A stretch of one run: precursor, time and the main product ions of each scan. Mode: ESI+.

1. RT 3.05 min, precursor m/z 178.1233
{119.0496, 17}; {131.0024, 31}; {136.9333, 28}; {137.0272, 15}; {137.0568, 11}; {137.0964, 13}; {146.0650, 18}; {149.9355, 13}; {150.0172, 26}; {154.9442, 14}; {154.9749, 11}; {160.0531, 12}; {160.0807, 11}; {178.1238, 100}

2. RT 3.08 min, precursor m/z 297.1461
{79.0561, 4}; {93.0727, 4}; {97.0986, 4}; {126.0537, 5}; {153.0858, 3}; {165.0647, 4}; {192.1010, 49}; {193.1017, 4}; {203.1717, 5}; {210.0574, 4}; {247.2331, 4}; {263.2290, 6}; {281.9533, 6}; {297.1454, 100}

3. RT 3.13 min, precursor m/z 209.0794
{81.0703, 17}; {125.9862, 21}; {126.0253, 8}; {130.9991, 12}; {142.0276, 7}; {149.0605, 17}; {157.0183, 9}; {167.0180, 8}; {167.9754, 8}; {185.0664, 10}; {186.1082, 8}; {192.0487, 10}; {206.0392, 8}; {209.0808, 100}

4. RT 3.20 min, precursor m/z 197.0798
{98.9838, 27}; {108.0789, 16}; {123.0427, 32}; {125.0226, 14}; {126.9570, 20}; {128.9856, 14}; {136.9322, 26}; {139.0072, 15}; {139.0751, 15}; {154.9818, 19}; {176.0160, 28}; {188.0242, 17}; {194.1269, 14}; {197.0801, 100}

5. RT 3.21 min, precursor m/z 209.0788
{84.9598, 19}; {131.0036, 13}; {138.0040, 12}; {140.9696, 15}; {145.0992, 12}; {147.1556, 12}; {149.0168, 20}; {163.9425, 10}; {180.0563, 15}; {181.0319, 11}; {184.1248, 10}; {188.9247, 11}; {204.0192, 11}; {209.0771, 100}

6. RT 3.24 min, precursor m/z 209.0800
{77.0053, 50}; {84.9602, 38}; {96.9355, 32}; {121.0627, 56}; {125.9870, 100}; {131.0015, 94}; {149.0099, 40}; {151.0867, 53}; {153.1412, 49}; {154.0756, 59}; {166.9995, 36}; {182.9216, 38}; {193.0760, 33}; {203.0238, 42}

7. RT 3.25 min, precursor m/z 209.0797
{77.0047, 9}; {84.9603, 37}; {100.9928, 7}; {114.0293, 8}; {121.0609, 8}; {125.9621, 8}; {133.9716, 8}; {154.0378, 11}; {156.9838, 10}; {163.0173, 11}; {170.0244, 8}; {192.0099, 9}; {193.0583, 8}; {209.0793, 100}

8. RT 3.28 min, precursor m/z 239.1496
{89.0603, 100}; {90.0642, 12}; {91.0653, 6}; {106.0310, 6}; {133.0854, 45}; {156.9817, 8}; {177.1128, 11}; {178.0090, 6}; {181.0905, 9}; {195.1274, 8}; {197.0809, 10}; {200.0144, 6}; {217.0426, 8}; {239.1488, 73}

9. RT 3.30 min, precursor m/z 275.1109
{95.0609, 11}; {105.0367, 6}; {137.0686, 6}; {140.0696, 7}; {153.0922, 8}; {164.9220, 7}; {188.9700, 6}; {210.0268, 9}; {217.1045, 9}; {231.1259, 12}; {232.1151, 7}; {240.0602, 8}; {245.0741, 6}; {275.1120, 100}

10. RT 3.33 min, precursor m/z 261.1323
{98.9845, 11}; {112.0275, 12}; {134.9456, 10}; {144.0863, 12}; {163.0393, 13}; {181.0174, 9}; {201.0117, 11}; {216.0812, 11}; {228.9537, 14}; {234.0299, 13}; {237.0289, 9}; {238.0191, 9}; {244.1219, 9}; {261.1317, 100}

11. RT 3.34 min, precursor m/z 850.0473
{165.9423, 6}; {186.9621, 4}; {227.9321, 6}; {228.9048, 4}; {246.9182, 5}; {321.9368, 5}; {330.8089, 4}; {373.9961, 4}; {411.9466, 5}; {495.0565, 4}; {676.9841, 4}; {807.9995, 100}; {809.0081, 18}; {850.0466, 24}

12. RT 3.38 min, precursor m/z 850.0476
{154.9968, 11}; {175.9870, 6}; {177.9876, 6}; {225.9348, 7}; {227.9301, 8}; {234.9716, 5}; {320.9176, 6}; {469.9592, 7}; {563.9620, 8}; {644.5320, 6}; {807.9998, 100}; {809.0033, 16}; {814.0955, 5}; {850.0482, 19}

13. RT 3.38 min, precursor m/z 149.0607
{80.0536, 18}; {80.9930, 14}; {84.0977, 5}; {92.0071, 22}; {99.0016, 11}; {108.0333, 14}; {112.9914, 14}; {121.0625, 18}; {124.9654, 10}; {131.9642, 19}; {149.0604, 100}

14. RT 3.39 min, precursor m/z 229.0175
{85.0280, 8}; {93.0693, 6}; {113.9908, 6}; {131.0502, 9}; {145.9303, 9}; {149.0604, 100}; {150.0621, 31}; {153.1357, 7}; {181.9520, 11}; {186.9592, 21}; {192.8884, 7}; {207.0321, 6}; {207.9694, 11}; {229.0160, 7}

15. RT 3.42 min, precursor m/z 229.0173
{98.9873, 11}; {113.0635, 11}; {146.9599, 16}; {149.0608, 100}; {150.0658, 19}; {163.9425, 14}; {172.9609, 11}; {180.9000, 13}; {181.9498, 39}; {183.0263, 20}; {187.0993, 13}; {198.0015, 11}; {199.0803, 11}; {204.9678, 39}

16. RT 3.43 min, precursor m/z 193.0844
{97.0669, 12}; {99.0431, 17}; {105.0720, 15}; {109.9605, 20}; {111.9620, 17}; {133.0267, 18}; {135.0450, 53}; {139.0086, 14}; {146.0427, 14}; {146.8868, 15}; {153.0202, 14}; {169.9563, 16}; {171.0316, 13}; {193.0836, 100}

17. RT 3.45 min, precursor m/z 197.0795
{97.0530, 14}; {98.9857, 14}; {115.9579, 10}; {131.0247, 10}; {133.9733, 12}; {137.0733, 9}; {137.0993, 13}; {139.0719, 11}; {144.0162, 15}; {150.0304, 10}; {154.9448, 13}; {174.9728, 13}; {175.0575, 9}; {197.0802, 100}

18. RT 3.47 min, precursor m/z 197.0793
{95.0870, 21}; {123.0428, 11}; {125.0022, 5}; {139.0371, 8}; {154.9634, 11}; {156.9697, 16}; {158.0033, 22}; {158.9825, 17}; {172.9542, 17}; {174.9702, 10}; {192.0676, 13}; {195.0963, 15}; {197.0789, 100}

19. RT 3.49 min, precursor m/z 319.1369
{109.0741, 3}; {118.9259, 3}; {118.9462, 3}; {130.9982, 3}; {171.0997, 15}; {173.1289, 3}; {210.0324, 3}; {241.0188, 3}; {261.1341, 4}; {262.1378, 3}; {263.0269, 3}; {272.0810, 3}; {317.1790, 5}; {319.1371, 100}

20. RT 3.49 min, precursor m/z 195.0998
{90.0605, 8}; {109.9596, 5}; {113.9634, 7}; {123.0420, 7}; {131.0032, 7}; {134.0439, 7}; {134.0983, 5}; {135.0458, 42}; {136.9309, 6}; {164.0800, 9}; {170.9628, 8}; {177.9998, 7}; {193.0873, 6}; {195.1008, 100}

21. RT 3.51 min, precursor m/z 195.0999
{107.0594, 11}; {109.9604, 11}; {113.0442, 14}; {113.9410, 10}; {130.0066, 10}; {135.0454, 39}; {138.0659, 25}; {150.0951, 10}; {155.1053, 11}; {169.0836, 15}; {171.9577, 13}; {172.9600, 13}; {188.9297, 16}; {195.1019, 100}

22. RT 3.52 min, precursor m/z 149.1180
{99.0807, 16}; {105.0367, 11}; {105.9657, 11}; {117.0951, 60}; {118.9966, 10}; {124.9701, 11}; {128.0237, 17}; {131.1064, 46}; {132.0038, 13}; {133.1763, 6}; {149.1189, 100}

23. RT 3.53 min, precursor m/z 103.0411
{75.0134, 5}; {79.0192, 49}; {88.0246, 100}; {88.0750, 2}; {97.0290, 36}; {99.0251, 6}; {100.1005, 3}; {103.0406, 4}

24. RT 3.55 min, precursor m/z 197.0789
{82.0136, 16}; {82.0554, 16}; {83.0115, 16}; {97.9949, 19}; {104.0313, 18}; {105.0348, 19}; {134.0405, 16}; {139.0078, 17}; {139.0682, 18}; {158.9941, 17}; {172.9493, 14}; {173.0327, 22}; {176.0733, 22}; {197.0809, 100}

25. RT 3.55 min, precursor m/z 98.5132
{78.0024, 57}; {86.0038, 20}; {87.0057, 100}; {96.0105, 41}; {97.0015, 31}

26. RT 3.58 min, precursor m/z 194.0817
{76.0411, 93}; {77.0434, 5}; {87.0453, 8}; {91.0547, 100}; {92.0591, 5}; {135.0472, 10}; {136.0463, 5}; {148.0770, 7}; {151.9528, 9}; {153.9545, 8}; {155.0481, 6}; {155.9796, 5}; {158.0895, 7}; {169.9623, 8}

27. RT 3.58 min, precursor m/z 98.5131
{80.0578, 23}; {80.9700, 35}; {87.0054, 100}; {88.0237, 9}; {95.0328, 35}; {96.0121, 20}

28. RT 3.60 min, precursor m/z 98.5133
{80.0168, 70}; {87.0015, 48}; {96.0099, 100}; {96.9970, 59}

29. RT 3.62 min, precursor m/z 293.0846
{110.9731, 9}; {133.1023, 10}; {159.0279, 10}; {160.9333, 10}; {170.0720, 10}; {176.0510, 11}; {180.9208, 12}; {202.1176, 20}; {213.1070, 9}; {219.0552, 9}; {230.9936, 10}; {250.0509, 10}; {270.9028, 12}; {293.0833, 100}

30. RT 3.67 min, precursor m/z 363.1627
{139.0050, 4}; {149.0591, 5}; {152.0585, 5}; {173.0796, 4}; {195.0949, 4}; {241.0986, 4}; {252.0331, 4}; {263.8280, 5}; {303.0394, 4}; {305.1581, 12}; {308.9900, 4}; {348.0881, 5}; {361.1096, 5}; {363.1640, 100}

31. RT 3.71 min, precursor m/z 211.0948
{83.0129, 19}; {84.9604, 52}; {123.0426, 65}; {123.0762, 17}; {125.9892, 24}; {133.0594, 19}; {149.0167, 20}; {149.0570, 20}; {157.1082, 19}; {162.0050, 17}; {167.0710, 21}; {181.1394, 21}; {204.9944, 17}; {211.0916, 100}

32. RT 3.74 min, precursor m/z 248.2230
{88.0759, 4}; {100.9899, 3}; {105.0675, 2}; {106.0871, 100}; {107.0914, 10}; {127.8895, 3}; {139.1160, 3}; {169.0898, 2}; {174.9925, 5}; {201.9258, 4}; {207.1286, 3}; {213.1144, 3}; {221.0472, 3}; {248.2217, 55}

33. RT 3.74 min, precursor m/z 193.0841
{99.0803, 6}; {107.0479, 4}; {107.9669, 7}; {110.0726, 5}; {131.0707, 4}; {135.0446, 12}; {144.9802, 4}; {147.0605, 4}; {151.9488, 13}; {158.9960, 6}; {162.8722, 5}; {166.0567, 5}; {174.0553, 5}; {193.0845, 100}

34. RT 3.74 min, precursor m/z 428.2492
{89.0611, 8}; {145.0785, 10}; {162.0184, 8}; {183.0706, 6}; {261.1361, 9}; {296.0359, 6}; {304.1502, 7}; {306.0361, 6}; {337.9583, 7}; {339.4210, 6}; {361.2834, 8}; {411.2227, 100}; {412.2323, 19}; {428.2470, 7}

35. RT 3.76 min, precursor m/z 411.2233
{87.0453, 12}; {111.0435, 17}; {118.0630, 13}; {126.0640, 12}; {133.0891, 21}; {185.0875, 17}; {189.0649, 13}; {199.1005, 22}; {276.9882, 14}; {305.1573, 27}; {314.0182, 17}; {361.1497, 12}; {370.9462, 19}; {411.2227, 100}

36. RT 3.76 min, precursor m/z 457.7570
{101.0706, 18}; {129.0683, 15}; {186.1045, 16}; {228.1369, 14}; {229.1201, 20}; {240.1059, 19}; {240.9317, 13}; {246.1416, 15}; {271.1550, 20}; {311.0799, 17}; {335.2036, 14}; {411.2187, 19}; {442.2398, 100}; {449.2506, 17}

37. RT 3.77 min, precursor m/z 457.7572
{84.0495, 29}; {155.0794, 26}; {169.1102, 25}; {183.1117, 22}; {228.1394, 34}; {229.1215, 25}; {246.1390, 54}; {275.0195, 23}; {326.2331, 20}; {335.1850, 46}; {335.6984, 19}; {409.1670, 22}; {442.2429, 100}; {443.2493, 36}

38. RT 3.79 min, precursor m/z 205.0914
{126.0427, 13}; {132.0888, 6}; {143.0311, 5}; {145.0168, 10}; {155.1044, 6}; {161.0589, 10}; {161.0857, 6}; {165.0029, 7}; {169.0913, 14}; {183.0828, 6}; {183.9777, 7}; {188.0559, 6}; {189.0779, 5}; {205.0916, 100}

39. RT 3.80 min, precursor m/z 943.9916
{86.0982, 17}; {215.0525, 14}; {331.0241, 15}; {460.1103, 15}; {548.9788, 22}; {598.7039, 17}; {619.9770, 15}; {624.9910, 19}; {699.4034, 15}; {722.3368, 16}; {737.4052, 17}; {763.9319, 18}; {804.2614, 16}; {943.9894, 100}

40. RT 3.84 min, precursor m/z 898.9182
{190.0809, 7}; {201.0704, 6}; {217.0858, 8}; {226.1160, 8}; {227.1308, 6}; {412.0926, 6}; {416.0433, 7}; {446.2528, 6}; {514.0488, 5}; {661.3292, 7}; {662.3235, 5}; {745.0863, 5}; {790.8800, 6}; {898.9172, 100}

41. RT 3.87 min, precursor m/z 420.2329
{86.0980, 100}; {110.0744, 41}; {172.9564, 20}; {173.0975, 18}; {188.0793, 20}; {193.0191, 20}; {239.1177, 23}; {242.1585, 21}; {267.1130, 25}; {345.1277, 20}; {381.2217, 18}; {388.7324, 25}; {398.2105, 23}; {420.2299, 46}

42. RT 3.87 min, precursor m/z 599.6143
{86.0963, 100}; {120.0831, 37}; {158.0916, 39}; {171.0806, 33}; {175.1233, 48}; {217.0844, 41}; {331.1636, 27}; {445.2594, 75}; {446.2501, 38}; {503.7062, 38}; {556.2766, 29}; {574.3253, 34}; {593.6106, 82}; {593.9353, 49}

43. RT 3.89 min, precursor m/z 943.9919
{197.1079, 13}; {351.9474, 15}; {366.8392, 12}; {368.0007, 12}; {434.8013, 14}; {446.9266, 13}; {453.4459, 23}; {494.2624, 12}; {508.9353, 12}; {670.8862, 14}; {689.9468, 14}; {730.3373, 12}; {774.7612, 15}; {943.9982, 100}

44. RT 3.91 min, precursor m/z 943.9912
{80.9511, 19}; {323.9307, 16}; {331.9404, 14}; {371.7821, 26}; {412.8534, 16}; {430.7542, 21}; {492.9839, 14}; {691.4939, 17}; {740.8493, 16}; {778.1688, 18}; {792.3987, 16}; {805.9448, 17}; {812.5144, 16}; {943.9955, 100}

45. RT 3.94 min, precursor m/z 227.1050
{94.0399, 6}; {143.9583, 8}; {145.9326, 6}; {151.0806, 7}; {151.8452, 7}; {161.0677, 24}; {163.0279, 12}; {166.0471, 8}; {181.9509, 9}; {205.0854, 8}; {207.0535, 9}; {209.1200, 14}; {225.0674, 11}; {227.1052, 100}

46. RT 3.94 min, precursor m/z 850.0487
{216.9491, 6}; {225.9258, 6}; {227.9277, 9}; {236.9547, 9}; {284.0176, 6}; {339.9389, 11}; {417.8766, 6}; {563.9508, 6}; {662.3003, 6}; {676.0051, 8}; {807.7968, 6}; {808.0020, 100}; {809.0045, 26}; {850.0500, 16}

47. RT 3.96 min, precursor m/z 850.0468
{216.9567, 7}; {227.9250, 7}; {228.9156, 10}; {236.9678, 7}; {245.9412, 11}; {248.9136, 8}; {299.9309, 11}; {389.1325, 8}; {543.9562, 8}; {561.4030, 8}; {675.9833, 11}; {808.0025, 100}; {809.0133, 10}; {850.0367, 11}

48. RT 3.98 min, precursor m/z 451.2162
{98.9782, 4}; {172.9454, 3}; {234.0406, 4}; {249.1154, 3}; {272.8812, 3}; {292.9894, 4}; {294.9523, 4}; {318.0768, 3}; {333.9611, 4}; {355.0557, 4}; {393.2075, 16}; {394.2054, 4}; {422.1459, 4}; {451.2160, 100}

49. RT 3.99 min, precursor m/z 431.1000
{124.9954, 9}; {133.0868, 16}; {203.0537, 9}; {255.0656, 100}; {256.0660, 30}; {320.9089, 7}; {321.0703, 7}; {358.9301, 7}; {360.9664, 7}; {387.1667, 8}; {388.9842, 7}; {389.4708, 7}; {415.2517, 16}; {428.7984, 9}

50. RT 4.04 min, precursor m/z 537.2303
{87.0448, 15}; {102.0572, 17}; {151.0053, 10}; {158.9050, 16}; {279.9241, 11}; {325.9781, 12}; {414.4168, 10}; {418.0542, 12}; {443.0882, 16}; {467.7453, 11}; {505.2246, 13}; {516.5094, 12}; {535.2362, 22}; {537.2302, 100}

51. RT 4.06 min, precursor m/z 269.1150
{113.0625, 15}; {123.0425, 16}; {157.1025, 14}; {162.0905, 26}; {166.0858, 17}; {181.0386, 15}; {190.0690, 18}; {195.0155, 23}; {197.0845, 16}; {203.0705, 16}; {208.1000, 28}; {209.0399, 20}; {225.0896, 15}; {269.1172, 100}

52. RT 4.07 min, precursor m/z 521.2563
{89.0606, 7}; {192.9514, 3}; {236.9716, 3}; {271.1180, 4}; {349.0491, 3}; {382.0116, 3}; {408.9225, 3}; {430.9388, 3}; {459.2858, 3}; {485.5103, 4}; {498.4940, 11}; {507.5007, 5}; {516.4839, 3}; {521.2565, 100}

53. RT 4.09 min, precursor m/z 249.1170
{122.0753, 6}; {123.0816, 5}; {146.9990, 9}; {156.9814, 4}; {161.0654, 6}; {174.0729, 15}; {183.0779, 8}; {188.0299, 6}; {189.0445, 6}; {191.0702, 5}; {197.0111, 12}; {206.0396, 5}; {227.1060, 14}; {249.1174, 100}

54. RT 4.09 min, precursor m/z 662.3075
{129.1014, 48}; {166.9799, 19}; {175.1118, 64}; {226.0818, 23}; {289.1621, 26}; {370.8623, 18}; {434.2625, 24}; {442.0052, 19}; {466.8382, 18}; {505.2216, 31}; {583.8983, 19}; {603.7983, 22}; {659.6425, 27}; {662.3122, 100}

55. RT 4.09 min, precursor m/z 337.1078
{123.0471, 8}; {130.0730, 6}; {140.9623, 9}; {175.9888, 8}; {176.9441, 8}; {188.9813, 7}; {217.0411, 7}; {227.0015, 7}; {227.8768, 9}; {229.9475, 10}; {287.0299, 9}; {287.1150, 9}; {309.1143, 6}; {337.1086, 100}

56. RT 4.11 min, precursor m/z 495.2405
{133.0939, 9}; {155.0708, 4}; {202.9094, 4}; {208.8655, 5}; {217.0956, 5}; {282.9805, 7}; {293.2230, 5}; {305.1568, 5}; {402.9507, 4}; {427.0602, 5}; {437.2360, 16}; {439.1259, 4}; {440.9284, 5}; {495.2406, 100}

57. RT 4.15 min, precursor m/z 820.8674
{139.0883, 17}; {163.0278, 9}; {164.0636, 12}; {198.0831, 9}; {199.0662, 14}; {232.1311, 14}; {244.0883, 11}; {256.0870, 10}; {289.1500, 15}; {367.1823, 9}; {394.0280, 10}; {620.8828, 9}; {702.7858, 9}; {820.8665, 100}

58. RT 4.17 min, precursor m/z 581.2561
{89.0612, 10}; {247.9482, 13}; {357.0022, 9}; {375.4059, 9}; {381.7487, 10}; {398.3998, 10}; {407.8163, 9}; {411.5012, 10}; {464.5004, 10}; {479.8904, 10}; {527.3184, 9}; {560.5359, 10}; {579.2553, 34}; {581.2490, 100}

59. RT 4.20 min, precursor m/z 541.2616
{133.0869, 14}; {199.1029, 6}; {275.9117, 5}; {283.1858, 6}; {311.1572, 5}; {395.9915, 6}; {451.9921, 5}; {495.1778, 5}; {498.4984, 20}; {507.5025, 31}; {508.0009, 9}; {516.4987, 6}; {517.5187, 8}; {541.2648, 100}

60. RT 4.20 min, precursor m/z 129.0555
{88.9523, 13}; {88.9669, 5}; {95.0881, 10}; {99.0232, 9}; {101.0611, 100}; {102.0672, 18}; {112.9278, 10}; {114.0479, 11}; {115.0046, 8}; {117.0415, 6}; {120.0227, 16}; {127.0304, 14}; {129.0553, 43}

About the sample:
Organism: Mus musculus
Mass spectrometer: maXis 4G
This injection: material: peripheral blood plasma; setting: specific-pathogen-free; dose: undiluted; extract: methanol
Dataset: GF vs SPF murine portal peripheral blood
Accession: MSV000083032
